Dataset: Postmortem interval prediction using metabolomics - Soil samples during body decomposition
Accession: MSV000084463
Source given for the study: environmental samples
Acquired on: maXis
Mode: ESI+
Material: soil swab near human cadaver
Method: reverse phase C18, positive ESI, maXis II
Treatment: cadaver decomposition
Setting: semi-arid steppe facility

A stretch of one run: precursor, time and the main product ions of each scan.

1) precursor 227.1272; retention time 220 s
163.110 1.000; 211.094 0.735; 209.134 0.511; 209.113 0.297; 210.155 0.274; 149.059 0.219; 151.077 0.219; 121.067 0.206; 135.072 0.201; 135.116 0.192; 149.076 0.187; 183.099 0.178; 145.082 0.174; 183.124 0.164; 191.162 0.096; 97.935 0.082

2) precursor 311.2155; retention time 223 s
275.203 1.000; 211.165 0.978; 309.171 0.701; 169.117 0.672; 163.078 0.642; 291.199 0.621; 293.210 0.613; 295.169 0.584; 189.126 0.577; 195.095 0.526; 265.194 0.489; 117.065 0.482; 183.033 0.474; 309.216 0.423; 165.117 0.394; 193.158 0.394; 266.179 0.387; 295.237 0.380; 209.137 0.365; 293.150 0.365; 293.179 0.365; 277.185 0.350

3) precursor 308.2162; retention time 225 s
308.218 1.000; 249.133 0.075; 163.071 0.063; 219.112 0.059; 306.233 0.054; 293.137 0.053; 306.081 0.048; 229.118 0.047; 107.068 0.046; 277.747 0.046; 291.211 0.046; 213.127 0.045; 291.160 0.045; 89.060 0.043; 290.212 0.040; 229.151 0.038; 293.066 0.032; 273.151 0.031; 174.090 0.027; 211.161 0.024; 295.334 0.020; 220.954 0.016

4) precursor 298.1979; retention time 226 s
298.200 1.000; 279.234 0.309; 280.183 0.237; 165.134 0.234; 193.089 0.225; 237.080 0.178; 257.245 0.171; 281.267 0.166; 173.131 0.155; 263.164 0.148; 240.137 0.145; 281.144 0.145; 97.099 0.143; 248.080 0.143; 151.110 0.141; 296.100 0.131; 247.093 0.126; 296.177 0.124; 183.100 0.115; 279.194 0.112; 211.068 0.108; 181.052 0.101

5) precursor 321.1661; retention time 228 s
203.067 1.000; 319.157 0.819; 99.049 0.652; 204.179 0.580; 319.122 0.522; 165.048 0.493; 203.036 0.493; 271.091 0.471; 319.199 0.471; 175.114 0.449; 180.103 0.449; 303.133 0.435; 109.104 0.391; 248.132 0.348; 305.206 0.348; 293.119 0.341; 301.329 0.333; 179.056 0.326; 205.078 0.319; 246.078 0.319; 233.016 0.312; 101.060 0.297

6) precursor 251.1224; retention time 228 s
251.120 1.000; 223.084 0.218; 153.048 0.177; 217.075 0.165; 198.133 0.144; 211.057 0.144; 167.005 0.121; 232.103 0.097; 249.151 0.097; 248.981 0.082

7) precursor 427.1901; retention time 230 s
427.191 1.000; 243.121 0.118; 425.320 0.108; 407.139 0.105; 136.043 0.097; 242.978 0.096; 195.092 0.093; 425.271 0.090; 239.080 0.088; 425.098 0.087; 189.111 0.085; 209.030 0.085; 217.108 0.084; 409.117 0.084; 262.150 0.082; 238.060 0.081; 204.993 0.078; 391.256 0.078; 179.104 0.076; 410.269 0.076; 121.958 0.075; 253.113 0.072

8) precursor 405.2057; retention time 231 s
387.201 1.000; 213.112 0.838; 217.104 0.355; 231.110 0.347; 175.098 0.231; 233.078 0.222; 157.088 0.214; 183.068 0.187; 233.164 0.187; 388.204 0.177; 189.108 0.175; 343.062 0.175; 403.165 0.175; 232.117 0.170; 223.098 0.163; 245.111 0.163; 111.071 0.160; 386.134 0.155; 385.183 0.153; 205.074 0.143; 218.110 0.143; 217.065 0.138

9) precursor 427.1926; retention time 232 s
427.192 1.000; 425.213 0.301; 425.174 0.192; 425.258 0.147; 265.102 0.144; 165.087 0.120; 293.143 0.120; 239.174 0.117; 306.064 0.110; 401.193 0.110; 196.175 0.109; 392.217 0.104; 163.113 0.094; 298.193 0.094; 241.031 0.092; 119.088 0.085; 159.115 0.085; 213.114 0.085; 240.149 0.085; 205.099 0.083; 209.080 0.083; 211.049 0.083

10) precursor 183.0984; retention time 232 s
183.096 1.000; 165.097 0.224; 177.952 0.221; 113.964 0.170; 107.087 0.167; 131.897 0.154; 159.972 0.125; 167.102 0.109

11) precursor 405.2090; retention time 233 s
387.193 1.000; 227.128 0.648; 217.096 0.564; 245.134 0.481; 403.175 0.382; 189.118 0.301; 199.087 0.280; 213.113 0.231; 231.117 0.228; 217.156 0.223; 338.112 0.207; 369.195 0.204; 275.186 0.194; 337.067 0.188; 243.133 0.183; 143.070 0.172; 248.078 0.151; 272.156 0.151; 211.088 0.148; 261.201 0.148; 205.084 0.145; 231.060 0.145

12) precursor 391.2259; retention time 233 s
245.135 1.000; 231.120 0.777; 389.192 0.710; 373.226 0.676; 203.130 0.599; 227.126 0.469; 149.026 0.425; 389.113 0.377; 233.068 0.352; 374.212 0.348; 141.088 0.343; 371.201 0.328; 159.081 0.314; 370.913 0.309; 125.067 0.290; 213.134 0.280; 267.079 0.275; 107.083 0.271; 151.110 0.261; 167.033 0.261; 194.164 0.261; 274.065 0.256

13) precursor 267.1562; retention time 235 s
267.153 1.000; 96.084 0.331; 249.142 0.283; 203.058 0.208; 177.124 0.199; 249.100 0.199; 205.110 0.181; 195.029 0.166; 85.062 0.157; 183.107 0.126; 263.075 0.123; 176.143 0.117; 249.175 0.114; 265.135 0.111; 227.080 0.096; 224.165 0.075

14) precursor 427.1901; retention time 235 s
427.193 1.000; 425.221 0.844; 391.242 0.271; 335.211 0.265; 375.219 0.222; 168.038 0.196; 203.098 0.173; 177.122 0.171; 395.231 0.171; 112.066 0.153; 407.210 0.153; 294.213 0.145; 209.002 0.140; 389.204 0.140; 203.131 0.138; 256.182 0.138; 130.022 0.135; 284.132 0.135; 374.176 0.135; 325.190 0.133; 407.246 0.130; 125.095 0.125

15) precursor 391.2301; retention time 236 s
373.216 1.000; 374.221 0.332; 97.102 0.282; 231.117 0.275; 245.136 0.266; 355.203 0.260; 389.202 0.208; 227.127 0.193; 233.073 0.186; 356.212 0.166; 203.122 0.162; 213.113 0.137; 130.056 0.133; 389.112 0.131; 217.122 0.128; 373.155 0.122; 158.088 0.118; 180.025 0.118; 113.063 0.111; 169.076 0.111; 91.058 0.107; 161.120 0.107

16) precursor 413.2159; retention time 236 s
413.210 1.000; 411.209 0.160; 291.072 0.112; 233.146 0.105; 232.048 0.103; 411.174 0.102; 159.038 0.095; 396.158 0.089; 198.041 0.082; 209.119 0.081; 263.168 0.081; 204.080 0.078; 295.147 0.078; 395.114 0.076; 99.047 0.074; 237.155 0.074; 224.122 0.071; 313.116 0.071; 351.136 0.067; 127.115 0.064; 183.098 0.064; 189.099 0.061

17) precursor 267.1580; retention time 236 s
136.111 1.000; 249.140 0.931; 265.134 0.931; 97.102 0.721; 109.070 0.686; 193.131 0.674; 131.088 0.663; 227.077 0.663; 251.204 0.616; 227.056 0.558; 233.174 0.558; 228.043 0.547; 133.098 0.512; 243.055 0.489; 263.076 0.477; 179.148 0.465; 225.042 0.453; 99.049 0.407; 215.030 0.349; 187.022 0.302

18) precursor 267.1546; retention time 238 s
267.152 1.000; 188.027 0.251; 265.138 0.251; 249.116 0.213; 250.015 0.197; 221.113 0.164; 249.151 0.161; 233.144 0.159; 96.085 0.128; 251.161 0.113; 169.125 0.110; 220.203 0.108; 229.056 0.103; 250.189 0.092; 245.065 0.085; 221.865 0.079; 155.842 0.046

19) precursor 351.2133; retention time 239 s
351.213 1.000; 349.190 0.468; 123.088 0.140; 319.079 0.117; 289.078 0.103; 195.082 0.102; 282.084 0.099; 209.118 0.097; 235.153 0.097; 311.188 0.097; 289.056 0.096; 335.148 0.096; 215.118 0.094; 293.169 0.094; 195.100 0.093; 249.137 0.093; 205.066 0.088; 214.147 0.087; 87.871 0.082; 171.014 0.082; 297.244 0.082; 249.172 0.081

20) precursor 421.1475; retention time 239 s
421.151 1.000; 419.236 0.421; 419.176 0.324; 207.101 0.197; 367.202 0.193; 180.990 0.187; 221.073 0.156; 236.091 0.139; 165.115 0.137; 205.089 0.137; 403.222 0.135; 327.074 0.133; 262.124 0.131; 95.034 0.129; 162.994 0.120; 216.068 0.120; 350.152 0.120; 403.125 0.120; 159.081 0.118; 286.051 0.118; 189.106 0.116; 197.091 0.114

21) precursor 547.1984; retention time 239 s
337.103 1.000; 338.108 0.281; 233.076 0.178; 337.034 0.069; 545.295 0.054; 367.207 0.050; 261.117 0.046; 197.035 0.037; 234.084 0.037; 175.101 0.035; 287.149 0.035; 545.092 0.034; 283.145 0.033; 348.215 0.031; 273.150 0.029; 427.249 0.027; 127.073 0.027; 251.038 0.026; 492.203 0.025; 472.320 0.025; 262.116 0.024; 281.169 0.024

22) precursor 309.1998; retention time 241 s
309.197 1.000; 275.192 0.495; 273.184 0.351; 303.161 0.298; 99.082 0.281; 159.124 0.268; 227.035 0.259; 307.157 0.259; 149.091 0.254; 251.239 0.237; 289.204 0.237; 225.067 0.228; 227.135 0.228; 282.270 0.228; 293.178 0.228; 307.200 0.228; 191.054 0.215; 264.203 0.202; 289.175 0.197; 155.092 0.193; 199.105 0.184; 227.116 0.180

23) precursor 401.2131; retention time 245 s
401.213 1.000; 399.311 0.441; 349.216 0.166; 189.066 0.164; 216.116 0.148; 161.044 0.130; 197.113 0.126; 93.060 0.123; 382.239 0.123; 225.096 0.121; 98.069 0.115; 383.115 0.113; 107.090 0.109; 153.080 0.107; 263.081 0.103; 107.029 0.101; 265.134 0.101; 168.056 0.099; 245.140 0.099; 141.093 0.097; 167.067 0.097; 305.108 0.097

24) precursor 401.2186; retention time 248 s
401.218 1.000; 399.309 0.578; 399.188 0.323; 385.227 0.292; 213.114 0.251; 97.035 0.239; 85.056 0.186; 251.067 0.183; 275.155 0.168; 204.068 0.161; 243.090 0.161; 245.061 0.161; 399.060 0.161; 255.083 0.158; 300.126 0.155; 219.093 0.152; 339.233 0.152; 243.035 0.149; 361.085 0.143; 367.202 0.140; 396.988 0.134; 173.104 0.130

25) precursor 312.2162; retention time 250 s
149.058 1.000; 295.235 0.887; 173.126 0.698; 275.206 0.509; 277.220 0.504; 293.181 0.479; 295.200 0.479; 109.101 0.433; 95.040 0.399; 294.178 0.383; 294.203 0.378; 151.074 0.319; 140.107 0.303; 165.123 0.303; 209.119 0.298; 121.100 0.290; 271.262 0.282; 257.140 0.273; 109.070 0.269; 195.076 0.269; 96.080 0.252; 125.098 0.252

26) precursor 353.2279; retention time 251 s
353.229 1.000; 351.204 0.138; 269.175 0.049; 95.086 0.046; 267.123 0.044; 169.089 0.042; 217.051 0.042; 248.090 0.042; 151.064 0.039; 209.123 0.039; 291.167 0.037; 155.111 0.036; 176.058 0.035; 327.103 0.035; 126.099 0.033; 131.083 0.031; 337.172 0.031; 233.075 0.030; 109.061 0.029; 351.148 0.029; 317.188 0.026; 313.707 0.022

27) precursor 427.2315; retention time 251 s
427.233 1.000; 425.227 0.119; 425.197 0.100; 207.132 0.086; 157.082 0.075; 197.076 0.071; 227.128 0.068; 245.046 0.061; 193.127 0.059; 258.114 0.057; 263.151 0.053; 101.051 0.053; 184.070 0.053; 241.080 0.049; 261.142 0.049; 217.134 0.048; 412.234 0.048; 167.154 0.045; 267.068 0.045; 175.078 0.045; 223.103 0.045; 227.147 0.044

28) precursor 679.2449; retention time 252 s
365.133 1.000; 337.102 0.481; 366.141 0.261; 338.105 0.148; 367.138 0.043; 339.112 0.031; 345.135 0.028; 677.373 0.028; 351.220 0.026; 335.186 0.025; 387.190 0.024; 367.166 0.022; 677.301 0.021; 276.116 0.021

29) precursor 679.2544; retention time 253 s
365.133 1.000; 337.102 0.473; 366.136 0.220; 338.105 0.109; 367.143 0.056; 367.202 0.023; 339.108 0.023; 267.154 0.021

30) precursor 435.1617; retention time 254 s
435.166 1.000; 433.226 0.395; 433.257 0.302; 235.131 0.279; 433.191 0.220; 245.133 0.209; 233.080 0.188; 376.172 0.153; 432.296 0.151; 304.023 0.124; 175.091 0.122; 201.119 0.120; 241.152 0.118; 167.039 0.117; 415.201 0.117; 163.056 0.111; 225.024 0.109; 338.048 0.106; 247.126 0.104; 262.183 0.098; 291.167 0.098; 293.135 0.098

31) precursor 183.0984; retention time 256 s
183.102 1.000; 155.067 0.260; 165.093 0.173; 167.122 0.134; 177.984 0.098; 165.077 0.096; 159.967 0.066; 74.951 0.042

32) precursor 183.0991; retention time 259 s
183.096 1.000; 137.948 0.196; 165.078 0.194; 136.115 0.149; 136.067 0.137; 159.964 0.115; 109.062 0.113; 105.035 0.083; 124.988 0.079; 109.074 0.077

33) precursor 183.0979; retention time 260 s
183.096 1.000; 159.967 0.225; 98.025 0.193; 157.081 0.150; 123.009 0.142; 153.092 0.137; 165.066 0.137; 147.112 0.131; 165.087 0.126; 167.111 0.105; 165.120 0.096

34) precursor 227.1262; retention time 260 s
227.130 1.000; 211.130 0.161; 209.134 0.159; 94.082 0.151; 151.113 0.144; 209.178 0.133; 204.014 0.128; 125.060 0.126; 209.151 0.123; 191.128 0.118; 189.102 0.108; 211.098 0.092; 152.106 0.072; 210.153 0.064

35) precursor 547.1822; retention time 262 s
337.102 1.000; 338.104 0.217; 233.076 0.155; 337.039 0.090; 489.296 0.047; 545.262 0.046; 338.042 0.045; 335.213 0.040; 395.170 0.037; 234.073 0.036; 336.989 0.036; 247.048 0.035; 234.132 0.034; 544.313 0.033; 124.022 0.032; 207.146 0.031; 239.160 0.031; 301.185 0.031; 319.103 0.031; 325.206 0.031; 391.158 0.031; 159.106 0.030

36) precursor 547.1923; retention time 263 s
337.103 1.000; 338.102 0.212; 233.076 0.127; 233.047 0.052; 335.174 0.035; 311.209 0.033; 336.999 0.033; 545.277 0.032; 368.271 0.027; 185.116 0.027; 309.097 0.024; 545.244 0.024; 115.966 0.023; 203.137 0.023; 341.139 0.023; 337.170 0.022; 143.111 0.022; 243.075 0.022; 257.071 0.021; 339.162 0.021; 371.136 0.021; 106.054 0.021

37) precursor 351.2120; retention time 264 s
349.167 1.000; 349.198 0.951; 193.043 0.664; 253.081 0.616; 269.256 0.552; 340.731 0.552; 181.130 0.536; 177.048 0.528; 289.191 0.488; 237.078 0.448; 155.097 0.424; 225.126 0.408; 273.185 0.384; 152.090 0.376; 332.192 0.376; 194.072 0.352; 201.034 0.352; 275.189 0.352; 222.064 0.336; 127.074 0.320; 179.098 0.320; 243.053 0.304

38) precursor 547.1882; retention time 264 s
337.102 1.000; 338.087 0.110; 338.110 0.110; 233.074 0.088; 261.112 0.057; 321.078 0.043; 430.197 0.043; 188.042 0.041; 234.084 0.038; 139.076 0.036; 192.066 0.035; 237.153 0.035; 300.198 0.035; 334.076 0.034; 335.181 0.034; 153.090 0.034; 275.191 0.032; 278.969 0.032; 277.187 0.031; 364.893 0.031; 545.307 0.031; 394.216 0.030

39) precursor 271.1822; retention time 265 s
271.181 1.000; 235.196 0.156; 169.165 0.133; 179.145 0.127; 211.188 0.125; 239.064 0.123; 135.904 0.111; 181.152 0.099; 98.106 0.094; 207.169 0.086; 248.036 0.086; 181.040 0.082; 171.137 0.076; 153.122 0.074; 230.032 0.068; 252.150 0.068; 165.041 0.064; 252.200 0.064; 266.272 0.035

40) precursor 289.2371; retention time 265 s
217.182 1.000; 191.104 0.673; 271.235 0.673; 115.028 0.635; 263.075 0.596; 235.200 0.586; 109.042 0.577; 111.119 0.577; 206.074 0.548; 185.046 0.519; 143.060 0.510; 150.133 0.500; 167.113 0.500; 175.147 0.471; 97.042 0.462; 271.179 0.462; 165.107 0.442; 254.180 0.442; 139.075 0.433; 236.207 0.414; 271.148 0.385; 193.205 0.336

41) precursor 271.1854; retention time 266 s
193.142 1.000; 125.132 0.894; 234.143 0.733; 237.186 0.707; 239.082 0.707; 254.200 0.627; 242.916 0.494; 217.203 0.467; 263.103 0.373; 91.055 0.267; 123.111 0.253; 234.083 0.253

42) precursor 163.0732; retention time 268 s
163.073 1.000; 105.037 0.437; 131.052 0.061; 90.991 0.028

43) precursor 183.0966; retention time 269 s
159.971 1.000; 123.044 0.750; 126.956 0.593; 89.943 0.491; 147.118 0.472; 125.963 0.463; 165.109 0.407; 97.967 0.398; 167.111 0.333

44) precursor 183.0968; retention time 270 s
183.097 1.000; 165.090 0.255; 159.968 0.245; 147.063 0.232; 156.140 0.214; 109.083 0.209

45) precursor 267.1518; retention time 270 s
251.200 1.000; 249.180 0.509; 173.126 0.500; 99.055 0.483; 95.086 0.458; 248.239 0.442; 183.067 0.425; 206.160 0.400; 93.072 0.375; 189.041 0.359; 249.154 0.350; 249.130 0.333; 250.151 0.308; 251.166 0.308; 141.083 0.233

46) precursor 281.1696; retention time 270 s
281.169 1.000; 177.163 0.257; 183.025 0.250; 193.102 0.235; 279.157 0.224; 264.163 0.213; 265.126 0.210; 223.157 0.206; 265.225 0.202; 87.049 0.195; 223.125 0.191; 149.033 0.173; 261.111 0.173; 189.113 0.169; 173.128 0.165; 263.168 0.162; 279.199 0.158; 265.247 0.143; 137.117 0.140; 194.151 0.118; 247.231 0.103; 226.088 0.081

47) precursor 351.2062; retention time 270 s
351.206 1.000; 349.201 0.273; 349.155 0.233; 107.044 0.230; 193.075 0.227; 219.106 0.201; 335.224 0.175; 317.197 0.167; 333.122 0.161; 349.270 0.161; 111.046 0.155; 208.091 0.152; 317.143 0.147; 263.193 0.138; 97.055 0.135; 349.123 0.129; 274.187 0.124; 237.149 0.121; 333.026 0.121; 335.182 0.121; 189.106 0.109; 249.128 0.109

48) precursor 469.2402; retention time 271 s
469.235 1.000; 467.207 0.670; 233.078 0.465; 261.104 0.450; 467.258 0.372; 225.107 0.337; 221.084 0.255; 467.113 0.245; 355.189 0.238; 107.090 0.234; 312.103 0.234; 125.102 0.223; 262.047 0.216; 281.151 0.209; 453.325 0.206; 449.147 0.202; 262.112 0.199; 231.130 0.192; 290.194 0.192; 173.095 0.188; 209.155 0.188; 217.112 0.181

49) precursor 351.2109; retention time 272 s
349.200 1.000; 233.074 0.495; 163.110 0.347; 317.175 0.312; 203.145 0.277; 245.077 0.262; 349.160 0.257; 300.091 0.252; 307.163 0.252; 335.224 0.243; 151.082 0.233; 257.118 0.233; 269.155 0.228; 164.096 0.193; 230.126 0.188; 273.138 0.163; 309.212 0.153; 201.170 0.089; 231.131 0.059

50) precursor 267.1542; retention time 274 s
267.157 1.000; 179.139 0.142; 205.184 0.137; 227.053 0.124; 207.156 0.112; 185.107 0.110; 187.101 0.110; 163.103 0.108; 249.150 0.107; 215.185 0.100; 207.137 0.086; 163.122 0.083; 209.111 0.081; 182.054 0.080; 189.131 0.080; 119.073 0.078; 249.180 0.078; 251.203 0.074; 190.103 0.069; 205.104 0.064; 265.230 0.064; 265.117 0.049

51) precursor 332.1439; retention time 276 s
149.058 1.000; 165.050 0.775; 166.059 0.192; 105.036 0.179; 150.056 0.143; 315.125 0.116; 167.072 0.115; 183.122 0.106; 122.049 0.097; 325.158 0.090; 165.001 0.089; 132.093 0.086; 217.121 0.082; 154.094 0.079; 207.132 0.075; 295.192 0.075; 215.020 0.073; 179.147 0.072; 313.247 0.072; 249.135 0.070; 259.078 0.070; 121.030 0.067

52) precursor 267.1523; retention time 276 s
267.154 1.000; 251.207 0.239; 121.033 0.143; 183.103 0.135; 133.107 0.115; 206.156 0.113; 249.151 0.113; 251.125 0.111; 251.165 0.111; 222.123 0.103; 233.091 0.100; 172.069 0.096; 233.154 0.096; 95.086 0.092; 151.109 0.083; 113.097 0.081; 251.056 0.075; 221.152 0.058; 225.116 0.056

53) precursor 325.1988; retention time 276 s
307.161 1.000; 309.198 0.790; 306.211 0.754; 157.086 0.702; 95.083 0.614; 238.151 0.605; 180.141 0.597; 323.156 0.588; 179.144 0.570; 175.146 0.553; 226.139 0.544; 307.196 0.544; 177.101 0.535; 235.156 0.509; 279.197 0.509; 283.242 0.482; 167.069 0.474; 139.110 0.465; 238.111 0.465; 306.188 0.465; 308.219 0.456; 283.272 0.438

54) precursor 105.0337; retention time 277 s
105.034 1.000; 104.071 0.154

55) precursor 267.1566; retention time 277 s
267.155 1.000; 251.170 0.261; 122.103 0.182; 135.066 0.158; 229.078 0.158; 197.113 0.127; 251.137 0.127; 151.114 0.124; 231.221 0.124; 249.109 0.124; 231.142 0.106; 250.203 0.095; 213.142 0.084; 214.990 0.074; 249.211 0.061; 179.151 0.058; 241.084 0.053; 257.061 0.042

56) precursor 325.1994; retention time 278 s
323.176 1.000; 323.209 0.679; 139.080 0.671; 149.061 0.671; 190.129 0.609; 226.147 0.601; 309.201 0.547; 279.192 0.539; 215.022 0.500; 227.154 0.492; 127.039 0.469; 291.167 0.445; 306.204 0.430; 247.242 0.422; 291.230 0.422; 236.183 0.414; 306.142 0.414; 323.101 0.406; 309.226 0.391; 194.116 0.375; 233.159 0.375; 265.105 0.367

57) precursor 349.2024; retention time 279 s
349.200 1.000; 347.186 0.576; 163.111 0.211; 109.075 0.175; 161.052 0.170; 338.237 0.157; 313.101 0.145; 191.096 0.142; 243.138 0.142; 229.167 0.140; 189.075 0.137; 213.064 0.137; 231.141 0.137; 163.068 0.127; 277.180 0.127; 188.129 0.117; 307.176 0.117; 337.121 0.117; 259.149 0.109; 347.119 0.109; 325.030 0.102; 291.199 0.099

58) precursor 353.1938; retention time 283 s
353.191 1.000; 351.213 0.237; 333.205 0.231; 95.091 0.126; 335.230 0.126; 351.125 0.120; 147.077 0.106; 173.111 0.104; 292.136 0.104; 291.177 0.101; 346.189 0.098; 327.171 0.093; 337.216 0.088; 241.136 0.086; 302.165 0.086; 230.118 0.084; 313.288 0.084; 233.079 0.072; 228.117 0.071; 311.149 0.067; 269.184 0.066; 305.127 0.064

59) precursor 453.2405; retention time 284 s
453.247 1.000; 451.275 0.154; 121.106 0.094; 293.171 0.083; 415.227 0.073; 451.196 0.073; 415.173 0.067; 209.114 0.064; 411.237 0.064; 159.116 0.063; 373.194 0.062; 337.147 0.059; 228.131 0.058; 133.096 0.056; 193.101 0.056; 236.172 0.055; 294.247 0.053; 309.203 0.053; 399.247 0.053; 211.136 0.051; 227.051 0.051; 432.353 0.051

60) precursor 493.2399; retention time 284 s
493.242 1.000; 231.059 0.056; 251.121 0.051; 205.103 0.049; 303.177 0.041; 235.091 0.040; 263.151 0.040; 208.122 0.038; 218.119 0.036; 455.278 0.036; 262.915 0.035; 425.764 0.035; 170.948 0.033; 229.075 0.032; 439.298 0.032; 449.302 0.032; 469.073 0.032; 247.133 0.031; 338.121 0.031; 475.220 0.031; 491.202 0.031; 249.092 0.030

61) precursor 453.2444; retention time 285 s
451.230 1.000; 451.275 0.674; 189.095 0.406; 101.054 0.316; 340.217 0.278; 268.160 0.274; 183.092 0.269; 444.219 0.269; 451.130 0.264; 99.047 0.259; 311.108 0.255; 169.141 0.241; 253.057 0.241; 97.070 0.236; 217.121 0.236; 211.091 0.231; 326.207 0.231; 211.232 0.226; 225.034 0.226; 407.264 0.226; 289.075 0.222; 307.229 0.222

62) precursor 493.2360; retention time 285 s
493.240 1.000; 491.244 0.323; 374.207 0.176; 279.047 0.146; 179.130 0.130; 491.192 0.128; 335.174 0.126; 121.058 0.124; 306.143 0.122; 491.301 0.122; 306.191 0.120; 135.080 0.114; 225.129 0.114; 473.271 0.114; 269.144 0.112; 337.104 0.112; 123.123 0.110; 224.066 0.108; 371.090 0.108; 414.233 0.108; 474.296 0.107; 337.239 0.105

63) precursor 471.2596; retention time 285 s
261.110 1.000; 453.249 0.777; 227.127 0.630; 143.112 0.290; 469.263 0.283; 107.084 0.260; 173.086 0.233; 208.130 0.217; 251.187 0.210; 263.105 0.207; 167.102 0.200; 363.241 0.193; 337.071 0.190; 469.210 0.187; 243.125 0.183; 164.120 0.180; 189.110 0.180; 269.150 0.180; 273.191 0.177; 135.110 0.170; 295.172 0.170; 189.038 0.167
